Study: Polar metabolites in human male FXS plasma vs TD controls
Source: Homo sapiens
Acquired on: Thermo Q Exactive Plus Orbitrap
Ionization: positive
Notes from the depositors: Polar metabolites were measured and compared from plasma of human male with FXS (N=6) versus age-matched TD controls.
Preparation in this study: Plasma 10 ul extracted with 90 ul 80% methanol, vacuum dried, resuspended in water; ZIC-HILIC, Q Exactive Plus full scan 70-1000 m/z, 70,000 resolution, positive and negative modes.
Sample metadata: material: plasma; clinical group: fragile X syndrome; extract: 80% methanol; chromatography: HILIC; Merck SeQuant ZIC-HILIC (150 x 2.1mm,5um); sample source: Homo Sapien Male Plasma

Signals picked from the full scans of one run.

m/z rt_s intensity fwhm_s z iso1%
190.097 473 2.9e5 11 - -
166.086 473 2.3e5 30 - -
184.079 473 2.2e5 13 - -
256.129 473 1.6e5 14 - -
146.980 473 1.6e5 13 - -
197.128 473 1.6e5 43 - -
189.113 473 1.6e5 10 - -
73.077 473 1.4e5 53 - -
179.118 473 1.3e5 47 - -
119.085 473 1.3e5 50 - -
189.159 473 1.3e5 17 - -
210.124 473 1.2e5 26 - -
116.072 473 9.7e4 11 - -
185.165 473 8.7e4 33 - -
282.202 475 1.4e5 14 - -
179.154 475 1.2e5 21 - -
367.065 475 9.3e4 7 - -
264.191 476 3.7e5 40 - -
115.050 476 2.7e5 17 - -
299.002 476 2.4e5 20 - -
181.028 476 2.4e5 18 - -
301.001 476 1.4e5 17 - -
318.988 476 9.6e4 14 - -
210.196 478 2.0e5 27 - -
72.056 479 2.5e5 11 - -
124.024 479 1.5e5 14 - -
131.342 479 1.2e5 6 - -
132.090 481 4.7e5 11 - -
296.065 481 4.1e5 14 - -
227.124 481 4.0e5 9 - -
105.111 481 3.9e5 11 - -
249.155 481 2.9e5 14 - -
89.108 481 2.6e5 40 - -
150.077 481 2.2e5 53 - -
151.086 481 2.2e5 47 - -
87.079 481 1.9e5 13 - -
250.176 481 1.8e5 28 - -
385.003 481 1.3e5 26 - -
115.063 481 1.3e5 13 - -
315.107 481 1.3e5 13 - -
184.144 481 1.1e5 13 - -
74.098 481 8.6e4 10 - -
281.029 482 3.9e5 13 - -
200.044 482 3.6e5 7 - -
140.002 482 2.5e5 21 - -
391.101 482 2.4e5 13 - -
986.387 482 2.2e5 21 - -
153.102 482 2.1e5 30 - -
88.095 482 1.6e5 36 - -
195.122 482 1.6e5 83 - -
165.051 483 3.9e5 27 - -
132.059 483 3.3e5 13 - -
358.218 483 3.2e5 27 - -
255.154 483 2.9e5 33 - -
257.061 483 2.6e5 16 - -
184.108 483 2.3e5 20 - -
279.159 483 1.8e5 36 - -
348.070 483 1.8e5 20 - -
229.129 483 1.7e5 10 - -
268.051 483 1.7e5 9 - -
125.038 483 1.5e5 51 - -
198.123 483 1.4e5 68 - -
73.085 483 1.2e5 13 - -
194.092 483 9.0e4 10 - -
331.110 485 4.5e5 14 - -
965.491 485 2.9e5 16 - -
340.153 485 1.9e5 13 - -
130.062 485 1.7e5 20 - -
91.055 485 1.5e5 31 - -
239.160 485 1.5e5 41 - -
228.232 485 1.5e5 56 - -
186.087 485 1.1e5 24 - -
251.054 485 1.0e5 11 - -
198.097 485 9.1e4 7 - -
186.106 486 3.3e5 14 - -
191.186 486 2.7e5 21 - -
979.383 486 2.4e5 18 - -
107.061 486 2.2e5 18 - -
120.102 486 1.4e5 30 - -
365.086 486 1.3e5 9 - -
349.108 486 1.2e5 9 - -
184.045 486 9.2e4 14 - -
146.165 488 3.3e5 28 - -
986.167 488 2.8e5 11 - -
882.350 488 2.5e5 18 - -
881.947 488 2.5e5 10 - -
882.048 488 2.2e5 10 - -
79.042 488 2.2e5 31 - -
331.092 488 2.0e5 13 - -
185.032 489 4.5e5 14 - -
986.054 489 2.9e5 17 - -
260.124 489 2.5e5 16 - -
881.746 489 2.2e5 16 - -
315.127 489 1.9e5 9 - -
440.206 489 1.8e5 9 - -
130.041 489 1.8e5 11 - -
294.060 489 1.7e5 11 - -
372.318 489 1.7e5 31 - -
882.147 489 1.3e5 13 - -
76.076 489 1.3e5 27 - -
129.139 489 1.2e5 17 - -
149.128 489 1.1e5 18 - -
980.274 490 4.5e5 23 - -
980.498 490 3.1e5 9 - -
169.986 490 3.1e5 11 - -
965.602 490 3.1e5 11 - -
965.713 490 2.7e5 18 - -
268.186 490 2.5e5 24 - -
191.040 490 2.1e5 16 - -
132.149 490 1.8e5 43 - -
187.108 490 1.7e5 26 - -
209.149 490 1.6e5 33 - -
128.018 490 1.4e5 13 - -
120.081 490 1.2e5 26 - -
200.184 490 1.2e5 26 - -
231.181 490 1.1e5 20 - -
204.179 490 1.1e5 11 - -
225.053 492 3.4e5 16 - -
315.114 492 3.1e5 13 - -
110.027 492 2.9e5 9 - -
225.144 492 2.4e5 34 - -
112.039 492 2.1e5 11 - -
192.113 492 2.0e5 54 - -
185.092 492 1.5e5 74 - -
316.054 492 1.4e5 7 - -
293.145 492 1.2e5 10 - -
119.085 492 1.1e5 16 - -
106.099 492 9.4e4 7 - -
85.029 493 2.9e5 16 - -
965.823 493 2.7e5 6 - -
180.113 493 1.8e5 21 - -
226.049 493 1.5e5 11 - -
85.042 493 1.3e5 14 - -
112.076 493 1.0e5 18 - -
253.147 493 8.6e4 14 - -
211.107 495 4.7e5 18 - -
80.050 495 3.2e5 27 - -
103.087 495 3.0e5 13 - -
173.092 495 2.6e5 14 - -
218.128 495 2.4e5 14 - -
130.064 495 2.4e5 11 - -
130.097 495 2.3e5 9 - -
147.093 495 2.0e5 10 - -
183.079 495 2.0e5 37 - -
84.047 495 1.9e5 10 - -
236.139 495 1.7e5 23 - -
123.092 495 1.4e5 17 - -
153.102 495 1.3e5 17 - -
152.070 495 1.3e5 16 - -
141.066 495 1.2e5 18 - -
222.112 495 1.1e5 7 - -
94.065 495 9.2e4 10 - -
146.092 496 2.3e5 13 - -
225.123 496 2.3e5 13 - -
147.065 496 2.2e5 13 - -
130.040 496 2.1e5 9 - -
111.044 496 2.0e5 18 - -
84.042 496 1.9e5 9 - -
118.134 496 1.4e5 40 - -
82.066 496 1.3e5 16 - -
155.118 496 1.1e5 16 - -
330.060 498 3.9e5 13 - -
190.118 498 3.8e5 13 - -
110.060 498 3.7e5 21 - -
146.980 498 1.9e5 21 - -
119.118 498 1.8e5 46 - -
147.091 498 1.5e5 16 - -
210.072 498 1.4e5 13 - -
161.092 498 7.6e4 9 - -
87.056 499 3.3e5 10 - -
193.097 499 2.7e5 16 - -
179.154 499 2.5e5 16 - -
255.097 499 2.5e5 16 - -
316.190 499 1.8e5 10 - -
116.034 499 1.5e5 11 - -
141.051 499 1.4e5 16 - -
167.081 499 1.2e5 33 - -
125.082 499 9.9e4 18 - -
196.144 499 8.2e4 7 - -
456.059 500 1.9e5 6 - -
210.124 500 1.3e5 11 - -
197.092 500 9.0e4 9 - -
547.119 502 3.7e5 10 - -
249.108 502 2.4e5 13 - -
159.076 502 2.4e5 10 - -
703.573 502 2.4e5 13 - -
131.081 502 1.8e5 10 - -
262.139 502 1.7e5 6 - -
786.598 502 1.7e5 28 - -
416.373 502 1.3e5 9 - -
428.274 502 1.2e5 6 - -
199.071 502 9.9e4 7 - -
317.084 503 2.7e5 37 - -
758.568 503 2.6e5 48 - -
760.583 503 2.0e5 9 - -
277.061 503 1.2e5 7 - -
214.099 503 1.1e5 13 - -
463.098 505 2.4e5 7 - -
354.029 506 2.1e5 7 - -
213.094 506 1.2e5 37 - -
186.539 507 3.9e5 13 - -
219.097 507 3.4e5 10 - -
235.031 509 3.2e5 14 - -
464.082 509 3.1e5 10 - -
293.065 510 4.4e5 13 - -
293.144 510 4.2e5 10 - -
134.045 510 3.8e5 14 - -
683.061 510 3.3e5 13 - -
175.031 510 2.2e5 14 - -
212.985 510 2.1e5 20 - -
376.064 512 4.5e5 13 - -
310.071 512 4.1e5 16 - -
73.565 512 3.7e5 10 - -
266.081 512 3.6e5 13 - -
353.047 512 2.7e5 14 - -
435.066 512 2.6e5 13 - -
125.985 512 2.5e5 14 - -
669.070 512 2.2e5 8 - -
837.086 512 2.0e5 16 - -
140.000 512 1.9e5 13 - -
77.801 512 1.8e5 7 - -
71.678 512 1.8e5 10 - -
81.995 512 1.7e5 10 - -
265.513 513 3.7e5 11 - -
699.028 513 3.6e5 14 - -
205.512 513 3.5e5 13 - -
818.611 513 2.8e5 11 - -
88.039 513 2.6e5 20 - -
507.047 513 2.3e5 8 - -
130.933 513 2.0e5 14 - -
342.029 513 1.9e5 11 - -
146.043 513 1.7e5 11 - -
284.092 515 3.5e5 16 - -
88.040 515 3.3e5 8 - -
845.073 515 3.3e5 13 - -
680.055 515 2.8e5 17 2 68
398.510 515 1.6e5 7 - -
206.024 515 1.5e5 21 - -
180.044 516 1.7e5 18 - -
292.934 517 3.4e5 10 - -
277.198 517 2.1e5 25 - -
330.849 517 1.7e5 7 - -
137.046 517 1.5e5 86 - -
153.077 519 3.2e5 11 - -
137.059 519 1.4e5 112 - -
507.550 519 1.3e5 7 - -
150.076 519 1.1e5 8 - -
478.098 520 4.6e5 11 - -
76.040 520 2.5e5 16 - -
786.599 520 1.9e5 14 - -
908.779 520 1.9e5 17 - -
210.196 522 1.6e5 36 - -
476.198 522 1.3e5 7 - -
703.574 523 2.0e5 31 - -
869.996 524 2.6e5 21 - -
959.269 524 2.5e5 23 - -
249.108 524 1.4e5 10 - -
164.092 524 1.3e5 23 - -
966.995 524 1.2e5 6 - -
151.086 524 1.1e5 92 - -
654.087 524 1.1e5 10 - -
185.092 524 9.9e4 70 - -
915.996 526 2.8e5 18 - -
506.140 526 1.7e5 9 - -
760.582 526 1.5e5 23 - -
968.550 526 1.3e5 13 - -
167.154 526 1.1e5 62 - -
489.068 526 1.1e5 7 - -
181.097 526 1.0e5 89 - -
249.053 526 1.0e5 11 - -
359.006 527 4.4e5 13 - -
915.627 527 4.0e5 24 - -
870.097 527 3.1e5 10 - -
959.214 527 2.4e5 14 3 137
914.838 527 2.2e5 10 - -
685.045 527 1.0e5 13 - -
959.381 529 4.2e5 14 - -
334.082 529 3.8e5 13 - -
162.076 529 3.7e5 16 - -
915.837 529 3.3e5 10 - -
915.468 529 3.2e5 14 - -
362.113 529 2.6e5 10 - -
650.130 529 2.6e5 7 - -
966.216 529 2.2e5 14 - -
393.056 529 1.2e5 10 - -
669.073 529 8.5e4 14 - -
966.328 530 4.1e5 20 3 125
959.435 530 3.9e5 11 - -
915.943 530 2.4e5 11 - -
908.887 530 2.2e5 13 - -
141.066 530 1.2e5 14 - -
961.545 530 8.6e4 11 - -
120.066 532 4.5e5 6 - -
286.103 532 4.4e5 11 - -
106.086 532 2.9e5 6 - -
101.071 532 2.1e5 6 - -
863.442 532 2.1e5 17 - -
247.166 532 1.7e5 141 - -
171.076 532 1.6e5 7 - -
302.019 532 1.4e5 19 - -
125.090 532 1.3e5 83 - -
909.046 532 1.2e5 23 - -
870.299 532 1.1e5 10 - -
205.118 532 9.7e4 68 - -
314.095 532 7.2e4 26 - -
915.680 533 4.2e5 10 - -
959.324 533 4.0e5 20 - -
908.835 533 2.5e5 19 - -
107.061 533 1.7e5 66 - -
962.441 533 1.6e5 9 - -
284.197 533 1.2e5 26 - -
155.081 533 1.2e5 148 - -
126.074 533 9.1e4 68 - -
704.577 533 7.0e4 10 - -
915.786 534 4.7e5 20 - -
966.272 534 3.1e5 9 3 241
915.892 534 2.6e5 24 - -
959.102 534 9.7e4 10 - -
310.114 534 7.9e4 7 - -
966.774 536 3.0e5 19 - -
869.747 536 1.9e5 16 - -
355.073 536 1.5e5 21 - -
146.980 536 1.5e5 260 - -
297.108 536 1.1e5 10 - -
344.014 536 8.0e4 16 - -
351.011 537 3.2e5 14 - -
965.547 537 1.4e5 12 - -
428.275 537 1.2e5 82 - -
201.123 537 9.4e4 72 - -
105.045 537 7.3e4 58 - -
428.036 539 8.1e4 10 - -
182.092 539 7.1e4 55 - -
193.133 539 6.7e4 63 - -
334.160 540 1.2e5 7 - -
368.999 540 9.4e4 16 - -
118.123 540 6.4e4 12 - -
915.417 542 1.7e5 23 - -
870.146 542 1.6e5 16 - -
959.604 542 1.3e5 7 - -
219.043 542 7.4e4 9 - -
199.119 542 6.9e4 10 - -
370.999 542 5.6e4 7 - -
205.082 543 2.0e5 12 - -
194.085 543 1.8e5 42 - -
316.190 543 1.7e5 12 - -
965.603 543 1.1e5 27 - -
155.118 543 9.6e4 75 - -
958.991 543 7.1e4 13 - -
136.097 543 6.8e4 56 - -
160.097 543 5.9e4 17 - -
127.058 543 5.0e4 17 - -
869.897 544 3.2e5 9 - -
298.101 544 2.1e5 10 - -
212.139 544 1.6e5 53 - -
212.043 544 1.4e5 12 - -
966.996 544 1.2e5 13 - -
262.038 544 6.8e4 9 - -
184.108 544 5.1e4 19 - -
959.548 546 1.5e5 10 - -
965.716 546 1.2e5 17 - -
167.081 546 9.7e4 67 - -
142.134 546 7.5e4 62 - -
188.139 546 5.7e4 48 - -
375.008 546 5.7e4 17 - -
320.034 547 3.3e5 17 - -
176.067 547 2.0e5 13 - -
142.097 547 1.6e5 98 - -
161.128 547 9.4e4 74 - -
967.385 547 7.4e4 13 - -
122.071 547 7.3e4 59 - -
279.093 547 7.0e4 61 - -
180.087 547 6.8e4 50 - -
211.108 547 6.7e4 40 - -
342.042 547 5.3e4 12 - -
966.884 549 2.1e5 23 - -
158.165 549 7.3e4 46 - -
870.047 550 2.8e5 9 - -
191.066 550 9.3e4 12 - -
164.128 550 5.3e4 14 - -
144.113 552 1.6e5 76 - -
225.144 552 5.7e4 20 - -
173.128 552 5.0e4 14 - -
128.090 552 4.7e4 30 - -
128.118 553 3.5e5 105 - -
152.118 553 2.2e5 115 - -
194.129 553 1.5e5 88 - -
193.155 553 1.0e5 69 - -
208.144 553 9.3e4 46 - -
247.106 553 7.3e4 53 - -
118.083 553 6.7e4 52 - -
134.118 553 5.3e4 16 - -
194.093 553 5.2e4 17 - -
112.040 553 4.3e4 13 - -
264.191 555 1.8e5 48 - -
170.129 555 1.2e5 88 - -
223.165 555 1.0e5 63 - -
125.107 555 9.3e4 88 - -
118.091 555 9.0e4 68 - -
189.123 555 8.8e4 59 - -
908.784 555 8.6e4 16 - -
